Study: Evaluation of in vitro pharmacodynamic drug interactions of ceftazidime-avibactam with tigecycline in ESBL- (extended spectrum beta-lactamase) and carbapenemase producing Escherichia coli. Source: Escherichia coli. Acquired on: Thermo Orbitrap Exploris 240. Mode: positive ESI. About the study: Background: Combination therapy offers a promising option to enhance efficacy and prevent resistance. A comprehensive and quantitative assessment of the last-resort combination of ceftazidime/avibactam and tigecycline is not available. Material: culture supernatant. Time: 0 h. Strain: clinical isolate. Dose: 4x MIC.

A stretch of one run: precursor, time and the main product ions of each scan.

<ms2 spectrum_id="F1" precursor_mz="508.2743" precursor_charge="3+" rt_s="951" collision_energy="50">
<MZ>228.4176 282.5411 333.0417 626.3337 641.1774 1036.8998 1260.2510 1370.6730</MZ>
<intensity>100 16 17 19 18 17 21 18</intensity>
</ms2>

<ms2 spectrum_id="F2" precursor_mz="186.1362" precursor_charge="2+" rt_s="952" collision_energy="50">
<MZ>69.0697 84.0808 86.0966 88.0394 143.0857 228.4029 228.4321</MZ>
<intensity>6 100 12 6 5 11 9</intensity>
</ms2>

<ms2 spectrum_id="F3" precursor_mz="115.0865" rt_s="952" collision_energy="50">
<MZ>70.0651 115.0867</MZ>
<intensity>100 8</intensity>
</ms2>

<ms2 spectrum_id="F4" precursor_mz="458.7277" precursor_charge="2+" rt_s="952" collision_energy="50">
<MZ>113.7345 129.1026 139.8714 152.6911 228.4178 257.8325 497.4744</MZ>
<intensity>18 23 17 17 100 20 17</intensity>
</ms2>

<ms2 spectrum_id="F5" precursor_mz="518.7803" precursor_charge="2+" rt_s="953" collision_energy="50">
<MZ>129.1022 166.0893 177.2510 226.7010 228.3996 228.4305 355.0722 552.2913 565.2086 766.3414</MZ>
<intensity>65 24 26 26 59 100 27 74 29 29</intensity>
</ms2>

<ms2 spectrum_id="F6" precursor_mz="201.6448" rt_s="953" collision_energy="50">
<MZ>50.3061 60.0415 70.0654 84.0807 105.6049 129.6557 139.7548</MZ>
<intensity>32 39 38 100 34 31 36</intensity>
</ms2>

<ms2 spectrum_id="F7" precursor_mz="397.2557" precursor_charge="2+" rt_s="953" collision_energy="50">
<MZ>84.0807 86.0962 110.0711 118.8137 129.1026 156.0764 228.4171 269.1559 463.4545</MZ>
<intensity>65 16 97 12 33 100 61 11 12</intensity>
</ms2>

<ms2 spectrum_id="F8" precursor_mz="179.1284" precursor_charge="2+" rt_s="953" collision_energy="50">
<MZ>56.0494 72.0806 84.0807 129.1021 130.0861 147.1124 228.4274</MZ>
<intensity>5 16 100 5 13 10 12</intensity>
</ms2>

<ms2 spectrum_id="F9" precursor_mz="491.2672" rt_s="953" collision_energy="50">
<MZ>70.0651 78.0168 84.0809 86.0600 114.0099 129.1026 180.0775 193.8082 413.8346</MZ>
<intensity>35 31 100 45 26 56 32 31 26</intensity>
</ms2>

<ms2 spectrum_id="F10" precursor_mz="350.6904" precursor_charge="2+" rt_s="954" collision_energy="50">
<MZ>84.0808 94.8076 141.4883 145.4958 228.4091 228.4348</MZ>
<intensity>65 28 30 33 100 36</intensity>
</ms2>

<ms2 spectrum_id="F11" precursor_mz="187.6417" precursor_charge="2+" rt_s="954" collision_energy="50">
<MZ>56.0496 72.0807 84.0807 85.0842 129.1023 130.0863 147.1124 228.4259</MZ>
<intensity>5 16 100 9 8 13 11 10</intensity>
</ms2>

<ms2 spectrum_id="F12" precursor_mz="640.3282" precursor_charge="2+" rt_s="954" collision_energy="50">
<MZ>149.5634 188.1477 228.4169 502.5870 640.3377 733.8725</MZ>
<intensity>19 17 100 18 22 19</intensity>
</ms2>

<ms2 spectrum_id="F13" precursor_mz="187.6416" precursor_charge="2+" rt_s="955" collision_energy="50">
<MZ>63.4793 72.0808 84.0810 86.0965 159.8336 160.4903 192.9118 228.4171</MZ>
<intensity>12 55 38 100 12 13 13 25</intensity>
</ms2>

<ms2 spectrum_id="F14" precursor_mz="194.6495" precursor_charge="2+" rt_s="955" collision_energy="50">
<MZ>52.9879 60.4618 63.7345 76.0275 84.0806 95.2269 129.9613 191.3000 228.4181 272.0567</MZ>
<intensity>10 10 10 10 100 10 12 10 20 10</intensity>
</ms2>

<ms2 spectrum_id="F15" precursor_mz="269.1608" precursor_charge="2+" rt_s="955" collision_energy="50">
<MZ>60.0556 70.0650 71.0776 127.0873 157.2155 175.1184 228.4176 232.1410 325.5522 449.9705</MZ>
<intensity>6 100 6 9 5 7 67 7 5 6</intensity>
</ms2>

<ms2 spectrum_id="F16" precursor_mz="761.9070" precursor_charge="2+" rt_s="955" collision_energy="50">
<MZ>168.2192 228.4015 228.4339 775.2377</MZ>
<intensity>31 100 98 33</intensity>
</ms2>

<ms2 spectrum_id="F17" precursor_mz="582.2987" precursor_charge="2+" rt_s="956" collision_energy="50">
<MZ>171.0771 201.8141 221.2306 228.4057 228.4366 317.8377 371.5090 520.6694 582.3042 1040.2817</MZ>
<intensity>22 21 22 100 30 22 20 22 43 22</intensity>
</ms2>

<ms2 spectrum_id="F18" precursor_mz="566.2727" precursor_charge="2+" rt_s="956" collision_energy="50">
<MZ>129.1026 137.9163 159.2623 180.2892 197.5824 228.4095 228.4400 513.3631 621.7567 818.8889</MZ>
<intensity>35 22 17 16 17 100 33 16 16 18</intensity>
</ms2>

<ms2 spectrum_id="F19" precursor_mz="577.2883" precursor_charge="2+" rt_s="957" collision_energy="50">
<MZ>139.7186 228.4113 496.7450 577.2916</MZ>
<intensity>8 100 10 17</intensity>
</ms2>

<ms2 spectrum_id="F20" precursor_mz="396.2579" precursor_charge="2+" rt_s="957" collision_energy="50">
<MZ>90.5682 97.8567 151.0845 169.0954 228.4173 268.1634 376.8628 396.2585 522.9130 582.3474</MZ>
<intensity>13 12 24 20 94 60 13 100 13 12</intensity>
</ms2>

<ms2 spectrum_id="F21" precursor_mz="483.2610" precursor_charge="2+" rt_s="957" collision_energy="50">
<MZ>115.5902 228.4178 259.1153 270.1223 481.2536</MZ>
<intensity>5 100 5 4 8</intensity>
</ms2>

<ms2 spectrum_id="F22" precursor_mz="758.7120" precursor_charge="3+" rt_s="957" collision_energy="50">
<MZ>174.8886 179.9675 181.2785 225.0220 228.4024 228.4330 272.7091 324.1196 684.1138 1326.0764</MZ>
<intensity>29 26 26 27 69 100 39 28 31 35</intensity>
</ms2>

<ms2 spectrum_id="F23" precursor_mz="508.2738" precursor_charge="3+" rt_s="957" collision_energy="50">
<MZ>172.5242 228.4232 283.4028 420.1946 537.6927 1042.0447</MZ>
<intensity>16 100 16 14 14 15</intensity>
</ms2>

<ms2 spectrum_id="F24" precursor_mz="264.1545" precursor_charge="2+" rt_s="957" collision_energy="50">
<MZ>70.0652 84.0445 84.0807 86.0965 88.0395 102.0551 110.0714 130.0501 228.4145 249.1360</MZ>
<intensity>47 65 100 78 19 20 48 67 40 23</intensity>
</ms2>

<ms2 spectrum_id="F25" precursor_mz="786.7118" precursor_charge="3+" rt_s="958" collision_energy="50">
<MZ>198.1197 228.4232 429.4087 847.1916 990.5018</MZ>
<intensity>19 100 20 20 17</intensity>
</ms2>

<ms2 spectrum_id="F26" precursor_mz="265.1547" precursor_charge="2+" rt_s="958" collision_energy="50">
<MZ>66.2424 72.0808 84.0807 120.0802 184.5759 203.5598 203.6815 228.3979 228.4312 530.4329</MZ>
<intensity>12 34 15 74 12 11 11 57 100 13</intensity>
</ms2>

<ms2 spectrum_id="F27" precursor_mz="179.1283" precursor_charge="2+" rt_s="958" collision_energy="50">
<MZ>56.0494 72.0807 84.0807 129.1022 130.0861 147.1128</MZ>
<intensity>4 16 100 7 12 11</intensity>
</ms2>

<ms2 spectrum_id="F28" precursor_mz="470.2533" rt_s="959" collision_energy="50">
<MZ>52.6418 53.1354 54.1899 70.0651 84.0807 85.2327 91.0587 152.2912 172.3750 228.4177</MZ>
<intensity>18 18 17 93 19 19 16 21 21 100</intensity>
</ms2>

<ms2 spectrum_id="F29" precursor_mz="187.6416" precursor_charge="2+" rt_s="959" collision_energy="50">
<MZ>56.0495 72.0807 84.0807 129.1022 130.0862 147.1127</MZ>
<intensity>4 15 100 9 13 12</intensity>
</ms2>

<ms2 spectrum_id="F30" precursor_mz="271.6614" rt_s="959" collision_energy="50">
<MZ>70.0651 101.0870 127.0866 200.8704</MZ>
<intensity>100 7 9 6</intensity>
</ms2>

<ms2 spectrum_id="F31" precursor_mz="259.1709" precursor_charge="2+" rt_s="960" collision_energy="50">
<MZ>84.0443 84.0807 85.0838 86.0964 102.0550 129.1022 130.0497 228.4090</MZ>
<intensity>13 100 8 16 4 14 5 20</intensity>
</ms2>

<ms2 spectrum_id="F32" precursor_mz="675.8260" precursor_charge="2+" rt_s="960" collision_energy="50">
<MZ>224.2383 228.4026 228.4346 311.3220 474.4864 1100.5781</MZ>
<intensity>40 100 77 28 43 34</intensity>
</ms2>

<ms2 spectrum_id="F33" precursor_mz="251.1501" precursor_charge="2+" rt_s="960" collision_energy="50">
<MZ>84.0447 84.0807 86.0964 110.0712 166.0612 178.1341 223.1556 228.3951 228.4266 251.1504</MZ>
<intensity>10 72 32 100 15 17 10 9 31 48</intensity>
</ms2>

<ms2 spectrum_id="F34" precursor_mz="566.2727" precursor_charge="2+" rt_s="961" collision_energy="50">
<MZ>129.1020 132.9788 133.9764 204.6242 224.9248 228.4175 392.3394 665.3016 899.1633</MZ>
<intensity>52 13 13 11 12 100 12 13 13</intensity>
</ms2>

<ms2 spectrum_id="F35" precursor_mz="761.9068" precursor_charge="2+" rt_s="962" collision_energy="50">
<MZ>228.4042 228.4368 282.7751 761.9053 826.3101 1479.3894</MZ>
<intensity>100 52 8 10 9 11</intensity>
</ms2>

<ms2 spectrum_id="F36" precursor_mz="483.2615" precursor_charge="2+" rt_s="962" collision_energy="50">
<MZ>228.4173 232.5484 375.2841 453.2556 481.2534</MZ>
<intensity>100 8 9 12 21</intensity>
</ms2>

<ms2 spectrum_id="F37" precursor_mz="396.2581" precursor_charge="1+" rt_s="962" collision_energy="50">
<MZ>142.1572 151.0837 268.1638 396.2621</MZ>
<intensity>43 48 100 56</intensity>
</ms2>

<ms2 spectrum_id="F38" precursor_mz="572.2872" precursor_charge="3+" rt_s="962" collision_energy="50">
<MZ>196.5822 207.4680 215.5738 223.5633 228.4115 301.1982 752.7978 755.3662 1303.2188 1603.8633</MZ>
<intensity>13 12 11 13 100 11 12 14 13 14</intensity>
</ms2>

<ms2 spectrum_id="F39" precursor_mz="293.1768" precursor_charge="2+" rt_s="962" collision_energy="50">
<MZ>70.0650 84.0807 93.9307 95.9335 228.4062 228.4368 241.9956 303.1774 408.3811</MZ>
<intensity>100 39 15 17 67 25 18 17 14</intensity>
</ms2>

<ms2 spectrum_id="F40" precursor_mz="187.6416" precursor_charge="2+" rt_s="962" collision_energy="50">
<MZ>72.0809 73.0842 84.0807 85.0840 86.0966 129.1023 130.0861 131.0893 147.1133 228.4117</MZ>
<intensity>30 7 100 30 18 7 14 7 7 15</intensity>
</ms2>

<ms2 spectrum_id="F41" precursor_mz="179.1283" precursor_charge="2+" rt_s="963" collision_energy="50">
<MZ>72.0807 84.0807 129.1020 130.0862 147.1127</MZ>
<intensity>18 100 6 14 11</intensity>
</ms2>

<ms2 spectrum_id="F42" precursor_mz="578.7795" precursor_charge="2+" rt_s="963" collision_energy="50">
<MZ>129.8546 132.6094 133.3040 214.3187 228.4215 578.7788</MZ>
<intensity>22 27 24 24 100 42</intensity>
</ms2>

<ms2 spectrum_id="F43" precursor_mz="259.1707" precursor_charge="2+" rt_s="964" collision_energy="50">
<MZ>56.0494 84.0444 84.0807 85.0840 86.0964 129.1019 130.0865 147.1130 228.4173</MZ>
<intensity>5 11 100 19 21 13 5 6 8</intensity>
</ms2>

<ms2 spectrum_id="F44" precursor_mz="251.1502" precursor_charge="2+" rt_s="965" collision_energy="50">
<MZ>84.0445 84.0807 86.0964 110.0712 129.1027 166.0617 178.1342 223.1552 228.4179 251.1506</MZ>
<intensity>10 100 24 59 14 9 15 8 24 28</intensity>
</ms2>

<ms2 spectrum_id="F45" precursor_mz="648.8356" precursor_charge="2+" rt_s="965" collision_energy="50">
<MZ>155.8965 166.4831 189.5406 228.3997 228.4324 249.7983 433.2812 551.1233 776.9414</MZ>
<intensity>10 9 9 71 100 10 10 11 10</intensity>
</ms2>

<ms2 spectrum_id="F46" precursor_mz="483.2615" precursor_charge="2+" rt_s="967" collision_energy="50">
<MZ>180.3107 228.4177 273.4814 404.4396 453.8785</MZ>
<intensity>6 100 6 7 7</intensity>
</ms2>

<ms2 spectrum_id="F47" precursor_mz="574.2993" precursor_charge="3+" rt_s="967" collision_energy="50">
<MZ>155.4478 171.0762 213.6520 228.3870 228.4032 228.4540 466.6815 502.1679 574.2998 624.7989</MZ>
<intensity>33 41 35 63 100 60 38 33 72 32</intensity>
</ms2>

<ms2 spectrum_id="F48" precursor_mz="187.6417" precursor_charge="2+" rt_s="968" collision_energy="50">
<MZ>70.0651 72.0807 84.0807 96.0445 129.1026 130.0862 142.0501 146.0609 147.1131 228.4287</MZ>
<intensity>13 9 100 14 6 16 12 4 12 16</intensity>
</ms2>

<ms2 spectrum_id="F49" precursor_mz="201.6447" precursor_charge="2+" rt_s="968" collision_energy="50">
<MZ>70.0650 72.0812 86.0963 87.9897 116.1738 155.6069 228.4032 228.4337 231.9532</MZ>
<intensity>17 15 100 14 15 15 40 39 14</intensity>
</ms2>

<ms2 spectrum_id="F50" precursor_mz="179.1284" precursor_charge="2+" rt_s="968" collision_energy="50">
<MZ>55.0542 55.2828 72.0806 84.0807 129.1024 130.0862 147.1128 177.1728 228.4093 228.4396</MZ>
<intensity>7 7 14 100 7 17 7 6 39 13</intensity>
</ms2>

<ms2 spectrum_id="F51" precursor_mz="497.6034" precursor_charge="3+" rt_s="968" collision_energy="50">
<MZ>153.9377 228.3982 228.4309 371.1450 396.5882</MZ>
<intensity>9 48 100 10 9</intensity>
</ms2>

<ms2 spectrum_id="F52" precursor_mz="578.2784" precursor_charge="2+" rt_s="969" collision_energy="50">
<MZ>121.4853 127.0871 142.5181 216.4121 228.4100 386.0005 578.2798 984.4332</MZ>
<intensity>28 60 32 27 84 28 100 28</intensity>
</ms2>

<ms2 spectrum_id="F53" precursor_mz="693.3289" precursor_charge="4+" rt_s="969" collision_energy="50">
<MZ>228.4035 228.4363 305.4654 413.0884 463.0743 1951.9827 2352.2271</MZ>
<intensity>100 60 9 8 9 9 10</intensity>
</ms2>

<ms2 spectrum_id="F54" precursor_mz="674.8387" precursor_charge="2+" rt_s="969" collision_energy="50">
<MZ>143.0813 197.1033 212.2089 228.3962 228.4232 280.8011 339.0362 623.3633 674.8403 1135.5547</MZ>
<intensity>39 37 28 36 100 28 26 28 70 32</intensity>
</ms2>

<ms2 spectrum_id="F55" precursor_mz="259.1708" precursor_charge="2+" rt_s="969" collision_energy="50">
<MZ>56.0495 84.0442 84.0807 86.0965 129.1018 130.0504 148.0598</MZ>
<intensity>4 18 100 18 16 4 5</intensity>
</ms2>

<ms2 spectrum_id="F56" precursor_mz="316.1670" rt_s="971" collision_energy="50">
<MZ>70.0652 72.0809 84.0807 95.0985 96.1130</MZ>
<intensity>100 45 39 26 30</intensity>
</ms2>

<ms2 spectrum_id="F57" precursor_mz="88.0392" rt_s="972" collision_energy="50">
<MZ>42.0338 84.0884 88.0391</MZ>
<intensity>100 26 64</intensity>
</ms2>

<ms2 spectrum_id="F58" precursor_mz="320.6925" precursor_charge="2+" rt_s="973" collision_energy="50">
<MZ>84.0808 110.0716 129.1015 140.2498 178.1345 223.1550 228.4095 317.8170 457.1544</MZ>
<intensity>100 67 19 15 18 16 49 15 14</intensity>
</ms2>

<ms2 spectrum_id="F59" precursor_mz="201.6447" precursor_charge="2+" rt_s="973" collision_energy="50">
<MZ>55.0542 60.0557 70.0651 72.0807 84.0807 116.0713 175.1192 228.4180 303.2135</MZ>
<intensity>22 7 19 100 41 6 17 11 12</intensity>
</ms2>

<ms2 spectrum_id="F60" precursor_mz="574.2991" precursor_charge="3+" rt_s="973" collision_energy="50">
<MZ>228.4227 276.1829 359.3016 602.7570 643.2650</MZ>
<intensity>100 19 15 21 17</intensity>
</ms2>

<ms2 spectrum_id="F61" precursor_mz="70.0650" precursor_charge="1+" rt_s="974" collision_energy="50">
<MZ>43.0542 70.0650</MZ>
<intensity>1 100</intensity>
</ms2>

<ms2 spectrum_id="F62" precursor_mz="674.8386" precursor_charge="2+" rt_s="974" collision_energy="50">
<MZ>143.0821 161.2329 171.0770 197.1030 222.6454 228.4246 381.1750 483.2462 674.8375 1135.5691</MZ>
<intensity>18 10 24 23 10 32 12 15 100 10</intensity>
</ms2>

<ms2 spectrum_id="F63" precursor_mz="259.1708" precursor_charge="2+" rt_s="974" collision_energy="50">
<MZ>84.0444 84.0806 86.0966 104.3449 129.1025 130.0497 170.0331 228.4115 437.6445 466.9243</MZ>
<intensity>28 100 23 8 24 10 9 31 8 9</intensity>
</ms2>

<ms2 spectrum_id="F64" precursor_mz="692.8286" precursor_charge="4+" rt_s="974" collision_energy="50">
<MZ>228.4055 661.8580 901.9424 918.5295 2747.9036</MZ>
<intensity>100 21 28 25 29</intensity>
</ms2>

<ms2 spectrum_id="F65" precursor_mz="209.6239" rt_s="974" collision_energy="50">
<MZ>70.0653 84.0445 84.0808 193.0780</MZ>
<intensity>87 72 100 28</intensity>
</ms2>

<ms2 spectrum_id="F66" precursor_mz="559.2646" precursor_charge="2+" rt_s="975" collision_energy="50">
<MZ>142.7328 228.4088 228.4394 248.3720 305.1574</MZ>
<intensity>7 100 20 7 7</intensity>
</ms2>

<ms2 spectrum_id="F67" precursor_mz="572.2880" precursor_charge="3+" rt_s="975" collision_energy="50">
<MZ>213.4142 228.3953 228.4267 261.8978 268.6375 697.2474 766.8849 982.9196</MZ>
<intensity>8 18 100 9 8 9 10 8</intensity>
</ms2>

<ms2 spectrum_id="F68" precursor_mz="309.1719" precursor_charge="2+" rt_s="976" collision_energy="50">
<MZ>70.0651 77.1668 84.0807 129.1019 154.4771 191.4403 228.4239 390.1021 432.2195 476.3575</MZ>
<intensity>12 5 43 44 7 5 100 6 15 6</intensity>
</ms2>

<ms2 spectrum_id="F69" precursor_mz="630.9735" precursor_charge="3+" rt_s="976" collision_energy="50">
<MZ>193.6755 228.4052 228.4300 297.7762 449.6858 538.9783 582.9254 1575.9454 1617.5210</MZ>
<intensity>54 100 86 54 57 55 58 60 62</intensity>
</ms2>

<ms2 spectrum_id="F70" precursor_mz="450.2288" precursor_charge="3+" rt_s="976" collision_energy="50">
<MZ>228.4011 228.4331 238.2053 246.9347 773.5939 773.7657 781.6918</MZ>
<intensity>100 100 19 18 18 20 19</intensity>
</ms2>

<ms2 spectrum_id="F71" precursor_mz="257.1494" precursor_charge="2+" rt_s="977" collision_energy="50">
<MZ>70.0650 84.0808 98.0599 98.0962 139.0864 228.4043 228.4354 270.5868 288.0413</MZ>
<intensity>21 18 28 100 11 29 14 6 6</intensity>
</ms2>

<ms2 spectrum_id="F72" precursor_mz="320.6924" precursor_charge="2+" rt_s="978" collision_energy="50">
<MZ>74.3847 84.0806 110.0711 129.1022 130.0865 144.2468 178.1329 223.1560 228.4288 251.1475</MZ>
<intensity>8 100 91 25 10 8 14 16 12 8</intensity>
</ms2>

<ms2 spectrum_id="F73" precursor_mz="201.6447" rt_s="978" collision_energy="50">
<MZ>70.0651 72.0806 84.0808 162.1966</MZ>
<intensity>44 100 76 16</intensity>
</ms2>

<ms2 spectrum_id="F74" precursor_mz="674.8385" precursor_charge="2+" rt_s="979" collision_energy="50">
<MZ>143.0815 171.0764 197.1040 228.4098 296.3832 592.7827 666.3234 674.8382 868.4200 884.2114</MZ>
<intensity>20 24 29 63 14 15 16 100 17 13</intensity>
</ms2>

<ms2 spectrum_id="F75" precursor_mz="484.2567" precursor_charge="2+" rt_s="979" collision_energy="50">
<MZ>228.4170 361.3453 362.6143 424.0570 863.0759</MZ>
<intensity>100 17 20 19 20</intensity>
</ms2>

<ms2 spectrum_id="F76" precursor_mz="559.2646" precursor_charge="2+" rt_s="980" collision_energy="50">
<MZ>129.1017 130.0861 171.0771 186.9886 228.4139 492.2153 550.1312 654.2988 1117.1140</MZ>
<intensity>25 35 27 22 100 23 28 21 26</intensity>
</ms2>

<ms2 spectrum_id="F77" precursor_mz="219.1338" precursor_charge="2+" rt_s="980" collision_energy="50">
<MZ>56.0494 60.0443 72.0808 74.0599 84.0808 86.0906 86.0963 91.0543 173.1284 228.4097</MZ>
<intensity>26 65 47 100 27 16 75 16 18 46</intensity>
</ms2>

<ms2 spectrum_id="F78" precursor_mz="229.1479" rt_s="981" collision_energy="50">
<MZ>70.0650 84.0807</MZ>
<intensity>100 8</intensity>
</ms2>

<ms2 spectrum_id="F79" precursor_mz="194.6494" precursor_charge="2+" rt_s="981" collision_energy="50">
<MZ>58.0650 70.0653 79.6282 84.0806 86.0965 96.9108 106.6390 135.0438 228.4269 298.7712</MZ>
<intensity>10 19 10 100 18 10 9 11 36 9</intensity>
</ms2>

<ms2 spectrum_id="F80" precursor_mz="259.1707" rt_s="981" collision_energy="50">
<MZ>84.0442 84.0808 86.0963 93.9673</MZ>
<intensity>24 100 23 11</intensity>
</ms2>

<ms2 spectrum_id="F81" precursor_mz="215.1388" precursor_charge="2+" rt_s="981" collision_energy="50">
<MZ>70.0650 215.1390</MZ>
<intensity>100 5</intensity>
</ms2>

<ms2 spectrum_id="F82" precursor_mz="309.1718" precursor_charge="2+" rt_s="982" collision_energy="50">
<MZ>70.0651 84.0806 102.0555 129.1022 137.5361 175.1190 223.1974 228.4101 240.0585 432.2217</MZ>
<intensity>24 100 9 68 7 17 7 77 7 19</intensity>
</ms2>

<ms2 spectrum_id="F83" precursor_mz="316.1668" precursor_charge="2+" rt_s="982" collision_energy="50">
<MZ>70.0649 72.0806 80.1246 112.0869 116.0708 123.7425 158.0924 228.4077 348.0833 430.7254</MZ>
<intensity>100 22 16 17 16 15 25 76 17 16</intensity>
</ms2>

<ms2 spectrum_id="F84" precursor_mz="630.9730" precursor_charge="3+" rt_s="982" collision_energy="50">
<MZ>228.3998 228.4316 382.3274 1267.5275</MZ>
<intensity>73 100 18 24</intensity>
</ms2>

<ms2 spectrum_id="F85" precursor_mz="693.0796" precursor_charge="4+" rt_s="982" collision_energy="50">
<MZ>220.2801 228.4056 228.4375 268.5045 305.2292 590.4760 1707.9009 2271.4907</MZ>
<intensity>11 100 42 10 9 10 11 11</intensity>
</ms2>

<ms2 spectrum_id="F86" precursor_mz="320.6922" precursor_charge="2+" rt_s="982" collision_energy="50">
<MZ>81.9230 84.0807 110.0711 129.1024 130.0861 142.6605 178.1338 223.1562 228.4085 228.4350</MZ>
<intensity>11 100 98 29 11 10 17 17 26 10</intensity>
</ms2>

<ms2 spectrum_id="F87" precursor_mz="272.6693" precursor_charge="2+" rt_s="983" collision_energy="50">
<MZ>60.0556 70.0650 72.0808 72.1270 80.0471 84.0808 112.0869 129.1024 228.4015 228.4337</MZ>
<intensity>34 100 30 11 11 37 14 14 70 62</intensity>
</ms2>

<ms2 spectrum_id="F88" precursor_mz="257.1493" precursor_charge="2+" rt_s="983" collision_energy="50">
<MZ>62.7252 70.0650 84.0810 86.2839 98.0602 98.0965 112.1119 139.0866 223.1444 228.4195</MZ>
<intensity>6 15 25 6 32 100 9 10 11 15</intensity>
</ms2>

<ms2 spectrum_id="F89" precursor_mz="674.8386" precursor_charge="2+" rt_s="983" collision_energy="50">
<MZ>157.6508 171.0762 228.4039 228.4349 404.9873 495.2711 674.8392 818.3611 1135.5417 1184.4768</MZ>
<intensity>22 24 69 50 20 21 100 23 28 23</intensity>
</ms2>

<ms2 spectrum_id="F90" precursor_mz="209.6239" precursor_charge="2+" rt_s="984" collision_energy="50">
<MZ>70.0651 84.0443 84.0809 85.0730 88.4762 110.5500 181.0964 220.2379 228.4253 231.5980</MZ>
<intensity>63 32 78 18 18 18 33 17 100 18</intensity>
</ms2>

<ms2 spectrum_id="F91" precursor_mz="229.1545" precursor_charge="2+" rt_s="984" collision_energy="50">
<MZ>70.0650 84.0807 229.1548</MZ>
<intensity>100 11 4</intensity>
</ms2>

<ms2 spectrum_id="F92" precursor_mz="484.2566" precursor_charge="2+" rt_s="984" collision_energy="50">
<MZ>113.2929 177.7363 228.4113 472.4313 484.2554</MZ>
<intensity>15 16 100 19 35</intensity>
</ms2>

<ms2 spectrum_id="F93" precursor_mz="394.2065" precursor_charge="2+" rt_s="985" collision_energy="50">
<MZ>84.0808 93.8156 94.6005 110.2184 129.1025 202.6532 228.4251 515.2601</MZ>
<intensity>38 15 14 16 28 13 100 15</intensity>
</ms2>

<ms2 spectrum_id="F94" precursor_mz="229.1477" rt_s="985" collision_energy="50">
<MZ>70.0650 84.0806</MZ>
<intensity>100 8</intensity>
</ms2>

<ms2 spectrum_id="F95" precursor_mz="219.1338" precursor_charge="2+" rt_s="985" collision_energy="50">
<MZ>56.0496 60.0443 72.0807 74.0599 84.0809 86.0962 132.1017 136.0766 158.0591 228.4236</MZ>
<intensity>13 57 37 100 29 51 10 14 10 39</intensity>
</ms2>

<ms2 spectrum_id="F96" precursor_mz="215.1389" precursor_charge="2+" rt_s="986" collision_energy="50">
<MZ>70.0650 215.1385</MZ>
<intensity>100 4</intensity>
</ms2>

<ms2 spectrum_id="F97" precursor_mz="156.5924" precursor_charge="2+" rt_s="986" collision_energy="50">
<MZ>60.0555 70.0650 82.0524 83.0602 93.0448 110.0712 111.0754 116.0703 175.1188 228.4112</MZ>
<intensity>16 40 10 21 13 100 4 9 13 9</intensity>
</ms2>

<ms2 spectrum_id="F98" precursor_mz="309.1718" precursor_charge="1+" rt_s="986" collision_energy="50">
<MZ>57.3359 70.5299 84.0806 129.1017 228.4176</MZ>
<intensity>15 12 27 22 100</intensity>
</ms2>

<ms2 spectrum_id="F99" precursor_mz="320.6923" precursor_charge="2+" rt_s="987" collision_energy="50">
<MZ>78.5832 84.0805 110.0711 129.1023 228.4108 243.5590 246.2999 261.7998 297.7409 310.9015</MZ>
<intensity>14 75 64 27 100 14 13 14 15 13</intensity>
</ms2>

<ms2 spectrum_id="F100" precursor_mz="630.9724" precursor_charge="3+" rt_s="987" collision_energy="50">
<MZ>165.7937 228.4079 228.4385 273.5974 1017.1736</MZ>
<intensity>19 100 40 19 18</intensity>
</ms2>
